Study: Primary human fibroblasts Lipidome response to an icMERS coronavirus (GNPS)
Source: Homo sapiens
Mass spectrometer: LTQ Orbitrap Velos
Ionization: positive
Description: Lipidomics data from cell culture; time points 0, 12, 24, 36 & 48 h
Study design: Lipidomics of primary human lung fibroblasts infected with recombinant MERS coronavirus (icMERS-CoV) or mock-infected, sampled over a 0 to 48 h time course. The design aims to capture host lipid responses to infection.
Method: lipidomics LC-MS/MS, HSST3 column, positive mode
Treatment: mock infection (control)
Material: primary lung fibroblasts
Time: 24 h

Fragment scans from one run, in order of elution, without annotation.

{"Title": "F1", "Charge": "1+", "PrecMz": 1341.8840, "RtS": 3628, "msms": {"870.193": 53, "954.326": 80, "1094.295": 60, "1172.056": 54, "1225.302": 58, "1225.906": 71, "1249.040": 70, "1250.512": 70, "1282.309": 100, "1305.568": 54, "1314.930": 51, "1320.068": 64, "1323.802": 57, "1326.182": 82}}

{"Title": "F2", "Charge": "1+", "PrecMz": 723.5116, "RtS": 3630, "msms": {"133.087": 5, "146.982": 26, "184.073": 100, "185.077": 26, "186.077": 11, "496.271": 8, "551.328": 8, "552.330": 18, "577.516": 6, "599.507": 7, "608.397": 14, "611.417": 5, "649.479": 4, "667.486": 5}}

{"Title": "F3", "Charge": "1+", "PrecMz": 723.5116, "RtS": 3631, "msms": {"184.051": 19, "185.084": 6, "450.486": 6, "577.660": 8, "599.663": 43, "608.408": 5, "625.646": 12, "663.483": 54, "664.538": 100, "665.596": 11, "667.623": 38, "704.892": 27, "705.661": 61, "706.648": 44}}

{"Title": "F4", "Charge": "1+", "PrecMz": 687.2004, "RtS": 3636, "msms": {"149.045": 53, "221.085": 40, "225.043": 42, "342.019": 36, "343.016": 43, "355.070": 29, "356.071": 46, "357.068": 48, "358.068": 36, "359.029": 57, "360.030": 84, "361.026": 100, "362.027": 62, "432.088": 35}}

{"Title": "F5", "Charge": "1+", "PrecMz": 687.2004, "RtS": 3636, "msms": {"341.039": 9, "342.042": 9, "343.036": 15, "344.015": 8, "355.101": 11, "356.111": 15, "357.098": 17, "358.096": 11, "429.161": 37, "430.153": 69, "431.127": 100, "432.119": 90, "448.164": 3, "669.710": 3}}

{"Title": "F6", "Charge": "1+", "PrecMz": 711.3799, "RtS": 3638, "msms": {"319.374": 21, "337.349": 100, "340.022": 25, "580.723": 5, "590.806": 7, "612.695": 6, "613.677": 3, "653.646": 3, "655.649": 5, "665.614": 5, "666.580": 3, "692.759": 15, "693.869": 31, "694.514": 55}}

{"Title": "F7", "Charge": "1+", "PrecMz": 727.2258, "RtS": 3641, "msms": {"363.288": 18, "364.358": 20, "596.778": 57, "610.001": 33, "625.597": 16, "629.719": 20, "667.664": 38, "669.767": 16, "670.719": 20, "681.864": 20, "683.738": 100, "684.748": 44, "708.769": 48, "709.765": 52}}

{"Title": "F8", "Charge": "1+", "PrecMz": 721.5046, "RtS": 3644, "msms": {"184.088": 100, "185.061": 15, "579.715": 4, "580.643": 9, "591.612": 7, "597.958": 3, "663.711": 4, "672.115": 3, "675.939": 3, "685.858": 5, "689.028": 4, "702.935": 12, "703.945": 17, "704.862": 7}}

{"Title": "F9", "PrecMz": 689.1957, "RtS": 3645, "msms": {"343.016": 40, "344.016": 39, "357.068": 73, "358.068": 92, "359.064": 50, "360.032": 43, "361.026": 89, "362.026": 95, "363.024": 54, "364.022": 34, "431.086": 51, "432.088": 100, "433.085": 52, "434.085": 54}}

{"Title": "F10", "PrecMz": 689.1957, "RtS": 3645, "msms": {"283.261": 18, "343.041": 12, "344.059": 12, "357.072": 14, "358.137": 22, "359.171": 12, "430.210": 20, "431.150": 62, "432.170": 100, "433.157": 67, "434.133": 68, "633.533": 98, "670.826": 8, "671.660": 14}}

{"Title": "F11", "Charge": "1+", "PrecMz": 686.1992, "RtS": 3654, "msms": {"149.045": 56, "221.084": 46, "225.043": 47, "239.095": 33, "341.018": 46, "342.019": 23, "343.016": 43, "355.071": 53, "356.072": 29, "357.068": 55, "359.029": 100, "360.029": 57, "361.027": 97, "431.087": 52}}

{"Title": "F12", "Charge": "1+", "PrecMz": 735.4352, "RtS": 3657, "msms": {"184.050": 30, "185.085": 10, "322.137": 28, "323.144": 5, "361.428": 12, "362.417": 34, "379.450": 37, "380.430": 100, "551.601": 4, "612.798": 13, "663.617": 6, "717.684": 7, "718.930": 33, "719.566": 52}}

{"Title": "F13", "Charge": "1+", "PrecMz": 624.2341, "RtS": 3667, "msms": {"149.045": 49, "167.056": 15, "207.032": 5, "209.011": 4, "221.084": 100, "225.043": 86, "239.095": 64, "281.051": 22, "295.103": 45, "299.062": 39, "313.114": 9, "355.070": 9, "359.030": 4, "369.122": 15}}

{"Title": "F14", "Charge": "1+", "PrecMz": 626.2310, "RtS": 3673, "msms": {"149.045": 62, "167.055": 25, "221.084": 100, "222.085": 25, "223.081": 36, "225.043": 94, "226.043": 24, "227.039": 33, "239.095": 67, "241.091": 25, "295.103": 30, "297.101": 26, "299.062": 29, "301.059": 22}}

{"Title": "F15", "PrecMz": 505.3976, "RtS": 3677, "msms": {"109.113": 6, "151.105": 5, "193.214": 5, "281.312": 4, "283.129": 4, "333.401": 4, "417.308": 4, "445.666": 4, "447.459": 6, "449.510": 4, "469.698": 4, "473.430": 4, "487.581": 100, "488.419": 11}}

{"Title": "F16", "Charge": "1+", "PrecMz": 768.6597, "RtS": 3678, "msms": {"95.086": 3, "120.966": 2, "184.074": 7, "236.237": 3, "252.269": 14, "253.272": 13, "254.276": 3, "264.269": 100, "265.273": 95, "266.276": 27, "282.280": 13, "283.283": 12, "284.286": 3, "590.616": 3}}

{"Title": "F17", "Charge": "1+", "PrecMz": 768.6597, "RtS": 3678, "msms": {"264.316": 53, "265.313": 47, "266.320": 11, "586.771": 26, "587.739": 100, "588.726": 97, "589.732": 16, "590.735": 14, "604.802": 7, "605.729": 31, "606.726": 28, "627.627": 24, "709.640": 11, "725.655": 8}}

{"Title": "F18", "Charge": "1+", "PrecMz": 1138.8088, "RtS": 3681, "msms": {"513.608": 32, "528.334": 20, "532.792": 16, "710.598": 17, "782.544": 15, "915.733": 20, "980.683": 22, "1064.853": 23, "1077.958": 27, "1080.615": 15, "1103.018": 43, "1120.916": 100, "1121.581": 21, "1122.265": 27}}

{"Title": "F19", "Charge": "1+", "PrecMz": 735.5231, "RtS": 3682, "msms": {"184.017": 100, "184.954": 10, "361.359": 3, "496.479": 2, "549.391": 2, "550.646": 3, "592.814": 4, "593.714": 12, "594.756": 7, "675.677": 3, "716.823": 8, "717.753": 12, "718.594": 7}}

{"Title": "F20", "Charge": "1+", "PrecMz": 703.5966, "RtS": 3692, "msms": {"184.044": 78, "339.324": 9, "340.302": 10, "364.270": 37, "365.273": 34, "615.795": 5, "627.535": 5, "643.702": 9, "645.670": 8, "647.567": 28, "667.731": 12, "684.766": 14, "685.700": 100, "686.647": 19}}

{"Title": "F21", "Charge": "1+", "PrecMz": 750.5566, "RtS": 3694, "msms": {"184.021": 54, "185.000": 19, "186.008": 6, "359.307": 3, "364.240": 18, "387.395": 9, "390.285": 11, "392.346": 4, "609.723": 8, "626.671": 100, "627.800": 3, "732.633": 16}}

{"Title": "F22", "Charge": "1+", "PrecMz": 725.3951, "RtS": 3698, "msms": {"333.383": 25, "340.025": 24, "351.373": 100, "364.349": 3, "594.779": 2, "706.837": 3, "707.747": 13, "708.443": 43}}

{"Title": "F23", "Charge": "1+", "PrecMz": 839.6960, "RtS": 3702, "msms": {"184.050": 100, "185.072": 3, "654.672": 22, "698.726": 5, "699.773": 4, "700.745": 3, "726.857": 4, "727.931": 2, "762.599": 6, "779.839": 6, "780.745": 24, "792.673": 11, "821.763": 38, "822.819": 2}}

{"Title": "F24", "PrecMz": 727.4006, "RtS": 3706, "msms": {"153.146": 2, "333.404": 27, "340.071": 16, "341.218": 10, "342.070": 25, "351.379": 87, "707.576": 4, "708.352": 10, "709.430": 29, "710.433": 100}}

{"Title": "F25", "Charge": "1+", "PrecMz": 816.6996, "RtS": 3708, "msms": {"184.049": 100, "185.037": 20, "186.039": 7, "631.740": 4, "757.676": 2, "798.833": 23}}

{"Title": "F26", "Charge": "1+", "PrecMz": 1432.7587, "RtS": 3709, "msms": {"567.501": 47, "768.797": 51, "782.843": 53, "796.338": 52, "826.334": 44, "850.794": 41, "909.669": 39, "926.726": 57, "1127.939": 56, "1137.859": 38, "1372.600": 100, "1373.365": 61, "1401.179": 49, "1415.193": 39}}

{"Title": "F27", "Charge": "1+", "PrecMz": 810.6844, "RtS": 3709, "msms": {"125.000": 6, "146.982": 21, "184.073": 100, "185.077": 7, "606.558": 3, "628.597": 12}}

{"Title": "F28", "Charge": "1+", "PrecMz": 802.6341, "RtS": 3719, "msms": {"184.000": 100, "184.906": 6, "617.577": 3, "659.807": 4, "660.770": 4, "661.693": 44, "678.758": 9, "679.724": 2, "742.831": 4, "743.746": 3, "744.888": 2, "759.612": 24, "784.772": 18}}

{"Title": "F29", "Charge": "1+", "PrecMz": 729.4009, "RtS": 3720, "msms": {"342.050": 12, "343.122": 11, "351.373": 18, "352.379": 47, "353.437": 42, "390.395": 24, "391.456": 13, "598.050": 10, "669.678": 18, "670.772": 12, "671.722": 10, "710.908": 40, "711.781": 100, "712.517": 57}}

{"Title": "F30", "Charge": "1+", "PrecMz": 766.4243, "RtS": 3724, "msms": {"184.060": 9, "264.305": 52, "586.704": 100, "588.808": 11, "604.741": 28, "625.620": 61, "641.832": 6, "642.766": 8, "668.683": 6, "707.747": 20, "723.669": 27, "747.937": 6, "748.750": 20, "749.677": 27}}

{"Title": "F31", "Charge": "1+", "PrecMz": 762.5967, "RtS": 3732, "msms": {"184.041": 100, "184.938": 10, "186.012": 2, "577.571": 32, "621.692": 3, "744.621": 8, "745.800": 3}}

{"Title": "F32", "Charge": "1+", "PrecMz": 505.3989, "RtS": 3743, "msms": {"123.114": 5, "137.155": 4, "151.098": 10, "281.276": 6, "295.307": 5, "323.288": 5, "337.385": 9, "417.351": 8, "445.249": 4, "447.495": 5, "449.531": 6, "459.441": 5, "469.557": 6, "487.576": 100}}

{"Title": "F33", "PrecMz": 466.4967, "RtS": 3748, "msms": {"127.134": 6, "141.113": 5, "155.146": 6, "169.219": 5, "211.215": 6, "239.301": 5, "298.340": 100, "394.472": 23, "408.485": 85, "422.466": 6, "430.438": 9, "447.547": 7, "448.509": 86, "449.439": 24}}

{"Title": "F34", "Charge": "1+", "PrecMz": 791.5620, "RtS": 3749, "msms": {"184.016": 36, "185.005": 11, "186.012": 3, "605.708": 10, "606.680": 100, "650.671": 3, "667.747": 7, "748.539": 3, "773.864": 7}}

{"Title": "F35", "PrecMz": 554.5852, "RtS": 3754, "msms": {"123.106": 2, "145.104": 3, "173.078": 19, "201.158": 73, "203.181": 2, "219.035": 5, "309.323": 8, "478.825": 3, "495.536": 3, "499.471": 3, "501.687": 10, "535.681": 5, "536.700": 30, "537.655": 100}}

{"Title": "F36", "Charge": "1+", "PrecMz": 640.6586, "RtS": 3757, "msms": {"296.333": 15, "440.513": 5, "454.546": 9, "468.542": 10, "482.586": 8, "496.571": 7, "510.598": 8, "524.641": 10, "538.641": 10, "552.633": 7, "566.672": 5, "604.773": 5, "622.728": 100, "623.649": 4}}

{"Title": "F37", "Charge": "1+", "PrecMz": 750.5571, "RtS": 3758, "msms": {"184.021": 85, "185.023": 27, "186.147": 8, "361.344": 9, "364.288": 44, "387.349": 15, "390.294": 24, "392.368": 12, "609.635": 7, "626.662": 100, "707.705": 4, "731.884": 11, "732.732": 38, "733.857": 6}}

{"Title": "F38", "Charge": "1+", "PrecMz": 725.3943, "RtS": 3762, "msms": {"333.381": 25, "340.021": 15, "351.357": 100, "364.309": 8, "600.890": 2, "627.732": 4, "666.678": 7, "669.593": 6, "681.715": 2, "706.873": 11, "708.213": 64}}

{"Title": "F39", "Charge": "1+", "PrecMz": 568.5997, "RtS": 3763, "msms": {"267.269": 17, "268.272": 18, "269.275": 3, "296.331": 7, "298.312": 1, "300.327": 4, "301.330": 1, "312.327": 1, "534.563": 1, "549.579": 2, "550.592": 3, "568.603": 100}}

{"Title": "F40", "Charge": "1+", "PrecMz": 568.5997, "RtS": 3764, "msms": {"267.266": 95, "268.284": 100, "269.247": 14, "296.337": 14, "298.318": 6, "299.300": 5, "300.340": 26, "301.362": 19, "312.335": 6, "532.678": 46, "534.663": 10, "549.662": 19, "550.690": 39, "551.668": 15}}

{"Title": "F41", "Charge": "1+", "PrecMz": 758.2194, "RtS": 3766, "msms": {"149.045": 35, "167.056": 12, "184.074": 100, "221.085": 22, "225.043": 18, "239.095": 14, "281.052": 32, "299.062": 62, "341.018": 21, "344.977": 12, "355.071": 24, "359.029": 42, "415.037": 30, "429.089": 9}}

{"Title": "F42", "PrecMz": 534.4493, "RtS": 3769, "msms": {"268.326": 9, "284.285": 24, "296.317": 5, "338.414": 35, "408.472": 7, "460.549": 6, "474.512": 7, "478.548": 5, "498.717": 11, "502.681": 4, "506.594": 15, "515.625": 17, "516.601": 100, "517.500": 19}}

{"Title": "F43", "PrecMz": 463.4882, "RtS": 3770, "msms": {"109.117": 9, "137.149": 10, "151.104": 25, "165.132": 11, "193.226": 17, "295.357": 9, "309.382": 13, "323.378": 8, "337.403": 14, "365.428": 8, "379.468": 12, "393.471": 9, "445.504": 100, "446.241": 31}}

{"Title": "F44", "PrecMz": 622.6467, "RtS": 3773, "msms": {"604.703": 100, "605.684": 6}}

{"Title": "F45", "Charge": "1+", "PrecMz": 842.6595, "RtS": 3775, "msms": {"184.033": 100, "185.099": 2, "657.800": 24, "701.759": 2, "768.741": 2, "782.770": 11, "783.678": 18, "784.618": 4, "795.676": 2, "799.750": 2, "806.942": 3, "824.022": 6, "824.905": 20, "825.874": 3}}

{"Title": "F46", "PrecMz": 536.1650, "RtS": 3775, "msms": {"149.045": 39, "167.056": 11, "221.085": 9, "223.064": 10, "239.095": 5, "281.052": 55, "282.316": 7, "284.295": 4, "299.062": 100, "341.018": 7, "344.977": 11, "359.029": 16, "415.037": 54, "503.108": 11}}

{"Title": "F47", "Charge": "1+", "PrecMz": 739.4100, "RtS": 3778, "msms": {"339.999": 22, "347.359": 31, "365.367": 100, "370.417": 17, "608.802": 10, "615.744": 4, "679.738": 2, "683.687": 4, "696.750": 2, "720.763": 9, "722.264": 72}}

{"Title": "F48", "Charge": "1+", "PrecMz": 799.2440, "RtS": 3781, "msms": {"184.055": 54, "543.541": 7, "547.557": 5, "659.749": 100, "677.508": 6, "711.910": 5, "738.075": 7, "740.096": 8, "741.515": 75, "742.834": 7, "756.872": 6, "757.575": 20, "781.863": 46, "782.838": 36}}

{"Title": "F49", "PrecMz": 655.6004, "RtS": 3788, "msms": {"293.312": 17, "311.297": 46, "341.382": 10, "355.418": 4, "371.399": 9, "385.320": 13, "387.340": 10, "524.707": 35, "550.628": 5, "595.700": 7, "597.661": 23, "599.569": 38, "637.673": 100, "638.623": 13}}

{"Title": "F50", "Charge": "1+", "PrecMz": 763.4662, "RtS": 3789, "msms": {"184.072": 51, "185.055": 4, "283.165": 5, "284.099": 3, "322.020": 24, "389.435": 44, "407.457": 100, "506.172": 9, "507.215": 7, "508.276": 6, "578.693": 11, "744.998": 7, "745.922": 14, "746.565": 29}}

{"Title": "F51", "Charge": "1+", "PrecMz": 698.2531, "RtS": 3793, "msms": {"149.045": 64, "167.056": 21, "207.032": 5, "221.084": 100, "225.043": 93, "239.095": 68, "281.051": 33, "295.103": 41, "299.062": 55, "311.295": 8, "312.298": 7, "313.114": 8, "355.070": 11, "369.122": 19}}

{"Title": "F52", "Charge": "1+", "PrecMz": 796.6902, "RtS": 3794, "msms": {"184.074": 14, "252.269": 13, "253.272": 11, "254.276": 3, "264.269": 100, "265.272": 99, "266.275": 27, "282.280": 12, "283.283": 12, "284.286": 4, "369.393": 3, "616.633": 4, "618.647": 8, "634.642": 5}}

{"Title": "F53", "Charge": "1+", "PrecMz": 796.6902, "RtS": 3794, "msms": {"264.316": 32, "265.301": 32, "266.312": 10, "603.811": 2, "604.777": 4, "614.820": 15, "615.820": 41, "616.747": 100, "617.721": 8, "618.766": 15, "632.756": 4, "633.813": 12, "634.764": 29, "737.747": 4}}

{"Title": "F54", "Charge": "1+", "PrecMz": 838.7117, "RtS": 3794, "msms": {"125.000": 2, "146.982": 16, "184.074": 100, "185.077": 3, "633.580": 5, "654.614": 4, "655.625": 21, "761.504": 2, "773.540": 6, "779.617": 11}}

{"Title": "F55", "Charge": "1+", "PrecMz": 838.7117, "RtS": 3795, "msms": {"183.992": 7, "653.687": 27, "655.677": 9, "697.713": 11, "761.604": 8, "778.903": 9, "779.701": 100, "780.846": 2, "791.647": 15, "820.844": 15, "821.865": 3}}

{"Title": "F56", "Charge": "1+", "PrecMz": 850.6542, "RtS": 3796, "msms": {"184.042": 71, "492.444": 4, "667.636": 7, "709.730": 100, "763.625": 9, "790.827": 24, "791.757": 62, "832.880": 9}}

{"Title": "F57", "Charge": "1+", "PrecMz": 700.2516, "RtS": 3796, "msms": {"149.045": 88, "167.056": 26, "221.085": 83, "222.085": 20, "223.081": 23, "225.043": 100, "226.043": 28, "227.039": 32, "239.095": 53, "241.092": 18, "281.051": 23, "299.062": 40, "300.063": 18, "301.059": 27}}

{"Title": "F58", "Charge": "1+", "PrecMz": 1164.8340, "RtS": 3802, "msms": {"539.506": 12, "656.033": 11, "834.892": 23, "841.132": 13, "946.210": 13, "981.138": 14, "1033.141": 11, "1044.783": 11, "1105.148": 11, "1107.003": 29, "1115.251": 11, "1129.217": 36, "1147.119": 100, "1148.040": 15}}

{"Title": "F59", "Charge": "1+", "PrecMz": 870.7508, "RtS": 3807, "msms": {"125.000": 3, "184.073": 100, "185.077": 18, "186.078": 5, "264.269": 13}}

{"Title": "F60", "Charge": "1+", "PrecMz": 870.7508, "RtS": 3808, "msms": {"183.998": 4, "632.724": 13, "650.675": 12, "685.734": 9, "790.533": 6, "794.777": 100, "795.612": 3, "807.602": 6, "810.589": 4, "811.792": 15, "812.806": 59, "851.981": 3, "852.905": 13, "853.969": 3}}

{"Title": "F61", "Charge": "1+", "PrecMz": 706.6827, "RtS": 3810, "msms": {"184.041": 70, "409.498": 8, "454.343": 7, "565.693": 22, "579.404": 64, "580.476": 77, "630.669": 50, "648.654": 100, "650.626": 7, "671.756": 10, "674.903": 7, "687.833": 17, "688.780": 91, "689.713": 47}}

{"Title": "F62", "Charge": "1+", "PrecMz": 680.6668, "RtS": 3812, "msms": {"383.402": 13, "407.382": 7, "575.606": 9, "593.649": 19, "603.734": 6, "604.691": 12, "620.620": 7, "622.697": 47, "624.587": 21, "644.844": 9, "645.810": 9, "662.088": 19, "662.782": 100, "663.689": 53}}

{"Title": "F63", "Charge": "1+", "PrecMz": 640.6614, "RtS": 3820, "msms": {"454.554": 15, "496.653": 5, "510.681": 4, "524.674": 4, "538.677": 4, "552.691": 5, "566.722": 6, "580.732": 7, "594.780": 11, "604.799": 4, "606.830": 8, "621.831": 4, "622.831": 100, "623.680": 6}}

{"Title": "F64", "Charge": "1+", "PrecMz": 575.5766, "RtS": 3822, "msms": {"252.275": 38, "253.235": 19, "281.242": 13, "309.300": 16, "323.319": 18, "337.354": 13, "351.347": 14, "365.390": 16, "379.383": 13, "393.398": 13, "407.428": 17, "435.491": 14, "449.482": 13, "557.649": 100}}

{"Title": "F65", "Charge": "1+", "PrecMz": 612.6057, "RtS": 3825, "msms": {"264.323": 100, "355.117": 12, "356.172": 11, "357.096": 22, "358.103": 3, "366.408": 4, "384.448": 2, "579.101": 2, "594.782": 19, "595.646": 5}}

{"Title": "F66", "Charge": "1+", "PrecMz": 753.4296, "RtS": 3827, "msms": {"340.015": 16, "361.397": 31, "379.398": 100, "697.633": 4, "734.592": 3, "735.745": 13, "736.485": 32}}

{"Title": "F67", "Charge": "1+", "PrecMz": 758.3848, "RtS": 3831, "msms": {"184.034": 100, "281.042": 79, "339.305": 10, "341.102": 19, "355.096": 13, "392.352": 21, "415.034": 9, "420.384": 68, "429.141": 53, "503.193": 100, "698.718": 13, "739.903": 37, "740.816": 55, "741.573": 10}}

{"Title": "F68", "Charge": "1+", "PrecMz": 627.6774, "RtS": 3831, "msms": {"132.139": 20, "496.546": 100, "627.682": 3}}

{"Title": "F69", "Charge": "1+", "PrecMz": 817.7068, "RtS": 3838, "msms": {"184.031": 100, "184.989": 26, "186.027": 9, "799.802": 35}}

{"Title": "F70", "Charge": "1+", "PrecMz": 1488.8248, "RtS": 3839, "msms": {"457.349": 41, "873.824": 51, "880.163": 29, "884.807": 39, "898.468": 28, "910.800": 36, "941.805": 30, "1038.879": 33, "1252.774": 38, "1429.523": 71, "1435.677": 100, "1452.383": 37, "1455.499": 36, "1470.539": 46}}

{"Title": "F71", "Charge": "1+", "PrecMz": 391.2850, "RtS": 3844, "msms": {"71.105": 8, "113.101": 30, "149.031": 85, "167.027": 19, "261.047": 21, "279.155": 100, "279.891": 2, "373.412": 7}}

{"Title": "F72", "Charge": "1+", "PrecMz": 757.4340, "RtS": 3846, "msms": {"184.117": 8, "342.167": 6, "343.091": 9, "381.447": 32, "625.879": 6, "640.861": 14, "683.648": 7, "697.789": 18, "698.722": 16, "699.717": 8, "721.946": 11, "738.855": 33, "740.103": 100, "740.901": 5}}

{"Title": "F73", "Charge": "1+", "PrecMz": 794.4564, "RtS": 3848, "msms": {"184.074": 35, "252.269": 11, "264.269": 100, "282.279": 10, "616.640": 4, "632.633": 3}}

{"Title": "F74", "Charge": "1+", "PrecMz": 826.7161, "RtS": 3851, "msms": {"184.074": 53, "641.824": 5, "643.693": 5, "646.870": 16, "685.749": 100, "766.766": 9, "767.679": 97, "768.765": 10, "770.587": 5, "782.894": 7, "783.738": 31, "797.256": 6, "808.833": 95, "809.962": 6}}

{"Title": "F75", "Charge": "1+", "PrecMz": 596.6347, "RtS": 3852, "msms": {"272.316": 14, "296.330": 28, "300.354": 31, "324.400": 25, "328.388": 45, "356.423": 30, "550.683": 12, "577.833": 35, "578.724": 100, "579.705": 39}}

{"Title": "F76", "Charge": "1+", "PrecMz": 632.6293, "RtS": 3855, "msms": {"262.289": 21, "263.273": 30, "264.285": 16, "265.328": 3, "266.319": 5, "281.316": 3, "284.312": 5, "366.407": 4, "369.449": 3, "601.785": 4, "602.751": 11, "613.799": 22, "614.756": 100, "615.697": 5}}

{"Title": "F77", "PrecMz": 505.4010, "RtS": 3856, "msms": {"123.124": 8, "137.107": 4, "151.082": 11, "165.128": 9, "193.201": 8, "281.191": 6, "417.401": 7, "435.500": 4, "445.534": 5, "459.527": 10, "469.521": 12, "473.261": 4, "487.535": 100, "488.484": 9}}

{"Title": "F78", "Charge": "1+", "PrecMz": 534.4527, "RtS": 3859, "msms": {"268.309": 14, "282.323": 7, "284.330": 10, "408.464": 5, "450.653": 6, "476.562": 13, "478.665": 5, "498.658": 10, "499.611": 5, "506.549": 6, "515.725": 14, "516.627": 100}}

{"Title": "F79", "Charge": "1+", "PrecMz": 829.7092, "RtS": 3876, "msms": {"184.024": 36, "687.778": 6, "688.766": 100, "770.739": 2, "811.098": 2, "811.882": 18}}

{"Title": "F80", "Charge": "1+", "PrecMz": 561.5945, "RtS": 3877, "msms": {"123.071": 4, "151.089": 5, "165.066": 6, "267.158": 4, "309.309": 4, "393.360": 6, "501.366": 6, "503.571": 10, "505.668": 4, "519.734": 8, "525.614": 7, "542.812": 9, "543.633": 100, "544.542": 7}}

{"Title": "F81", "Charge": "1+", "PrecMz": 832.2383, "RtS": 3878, "msms": {"149.045": 34, "167.056": 11, "184.074": 19, "221.085": 36, "225.043": 20, "239.095": 25, "281.052": 29, "285.010": 25, "299.062": 51, "341.018": 14, "344.977": 10, "355.070": 100, "359.029": 28, "415.037": 23}}

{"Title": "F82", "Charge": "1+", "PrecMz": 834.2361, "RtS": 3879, "msms": {"149.045": 58, "184.073": 30, "221.085": 55, "225.043": 27, "239.095": 33, "281.052": 34, "285.010": 31, "299.062": 63, "300.063": 23, "301.059": 26, "355.071": 100, "356.071": 48, "357.068": 68, "359.029": 25}}

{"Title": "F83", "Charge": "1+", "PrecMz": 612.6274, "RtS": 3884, "msms": {"191.171": 6, "262.292": 14, "283.211": 5, "355.130": 55, "356.133": 41, "357.135": 100, "358.142": 15, "373.331": 6, "547.796": 6, "559.673": 5, "579.198": 11, "593.572": 5, "594.677": 22, "595.460": 24}}

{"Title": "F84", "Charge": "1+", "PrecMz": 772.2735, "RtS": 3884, "msms": {"149.045": 45, "167.056": 14, "184.073": 100, "207.032": 4, "221.084": 80, "225.043": 65, "239.095": 53, "281.051": 22, "285.010": 3, "295.103": 27, "299.062": 42, "313.114": 5, "355.071": 11, "369.122": 12}}

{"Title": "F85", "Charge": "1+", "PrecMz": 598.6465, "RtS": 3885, "msms": {"201.128": 100, "202.131": 44, "204.137": 12, "219.138": 13, "246.185": 23, "296.333": 6, "297.336": 7, "301.330": 7, "324.364": 6, "325.363": 9, "542.386": 9, "579.628": 25, "580.578": 11, "580.638": 9}}

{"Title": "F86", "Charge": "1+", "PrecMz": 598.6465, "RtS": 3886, "msms": {"143.148": 2, "173.120": 3, "201.142": 8, "202.137": 3, "311.355": 2, "538.516": 2, "542.613": 4, "562.690": 14, "563.650": 25, "566.863": 3, "579.844": 19, "580.734": 100, "581.598": 13}}

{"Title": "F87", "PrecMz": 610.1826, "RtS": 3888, "msms": {"221.087": 4, "267.111": 4, "281.035": 5, "309.317": 4, "310.302": 4, "355.135": 100, "371.130": 5, "577.180": 4, "591.734": 8, "592.872": 12}}

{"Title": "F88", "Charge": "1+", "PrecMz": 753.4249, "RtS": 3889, "msms": {"340.051": 18, "361.414": 34, "379.417": 100, "392.399": 7, "393.310": 9, "612.584": 3, "622.863": 5, "696.623": 8, "697.731": 6, "709.628": 3, "710.750": 3, "734.800": 11, "735.878": 27, "736.512": 32}}

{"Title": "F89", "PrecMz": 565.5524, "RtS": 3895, "msms": {"253.252": 18, "281.316": 48, "282.274": 13, "291.313": 14, "297.302": 16, "299.308": 20, "309.345": 100, "310.314": 11, "327.390": 19, "536.691": 55, "537.685": 40, "546.682": 30, "547.645": 68, "548.659": 16}}

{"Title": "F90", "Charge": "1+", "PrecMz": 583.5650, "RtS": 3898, "msms": {"191.218": 6, "201.214": 4, "205.232": 3, "229.237": 6, "313.341": 12, "513.581": 4, "519.510": 6, "523.404": 4, "525.528": 4, "527.545": 14, "548.631": 17, "564.719": 12, "565.676": 100, "566.733": 25}}

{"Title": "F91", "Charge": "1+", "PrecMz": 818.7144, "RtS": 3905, "msms": {"183.996": 100, "184.989": 18, "186.021": 6, "311.292": 10, "633.676": 9, "677.741": 16, "758.842": 3, "759.749": 3, "800.811": 28, "801.761": 4}}
